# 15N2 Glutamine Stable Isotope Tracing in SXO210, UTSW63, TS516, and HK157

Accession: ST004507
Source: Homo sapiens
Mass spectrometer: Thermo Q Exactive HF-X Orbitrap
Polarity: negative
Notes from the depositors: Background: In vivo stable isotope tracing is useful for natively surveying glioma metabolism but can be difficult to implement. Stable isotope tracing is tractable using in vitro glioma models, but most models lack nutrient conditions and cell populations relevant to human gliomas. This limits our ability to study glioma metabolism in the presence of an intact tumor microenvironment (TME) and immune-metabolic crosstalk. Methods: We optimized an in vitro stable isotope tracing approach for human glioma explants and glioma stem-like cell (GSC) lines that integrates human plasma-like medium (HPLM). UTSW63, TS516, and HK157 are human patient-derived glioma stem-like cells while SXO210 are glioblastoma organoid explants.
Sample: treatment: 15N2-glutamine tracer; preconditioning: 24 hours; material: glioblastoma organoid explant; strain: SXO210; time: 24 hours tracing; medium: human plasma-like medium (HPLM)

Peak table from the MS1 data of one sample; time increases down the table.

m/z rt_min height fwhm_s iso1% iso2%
349.205 1.13 3.7e5 10 - -
664.309 1.13 3.7e5 12 - -
353.342 1.13 3.7e5 9 - -
313.078 1.13 3.6e5 12 - -
397.226 1.13 3.6e5 11 - -
99.045 1.13 3.5e5 26 - -
328.286 1.13 3.4e5 7 - -
423.421 1.13 3.3e5 14 - -
212.075 1.13 3.2e5 41 - -
308.259 1.13 3.0e5 10 - -
471.333 1.13 3.0e5 9 - -
397.332 1.13 3.0e5 14 - -
185.118 1.13 2.9e5 14 - -
369.301 1.13 2.8e5 8 - -
302.220 1.13 2.7e5 7 - -
544.024 1.13 2.6e5 7 - -
389.291 1.13 2.5e5 9 - -
295.264 1.13 2.4e5 5 - -
70.818 1.13 2.3e5 16 - -
79.957 1.13 2.2e5 7 - -
357.280 1.13 2.2e5 7 - -
172.106 1.13 2.0e5 12 - -
246.039 1.13 1.9e5 8 - -
268.983 1.13 1.8e5 7 - -
184.938 1.13 1.6e5 5 - -
225.025 1.13 1.5e5 7 - -
291.200 1.15 6.5e5 9 - -
183.012 1.15 6.4e5 9 - -
195.139 1.15 5.6e5 11 - -
94.997 1.15 5.0e5 7 - -
78.959 1.15 4.6e5 36 - -
237.099 1.15 4.5e5 11 - -
132.868 1.15 4.3e5 11 - -
307.158 1.15 4.2e5 6 - -
341.179 1.15 4.1e5 6 - -
70.817 1.15 4.1e5 15 - -
209.085 1.15 3.7e5 12 - -
275.169 1.15 3.7e5 7 - -
237.080 1.15 3.7e5 32 - -
196.984 1.15 3.6e5 12 - -
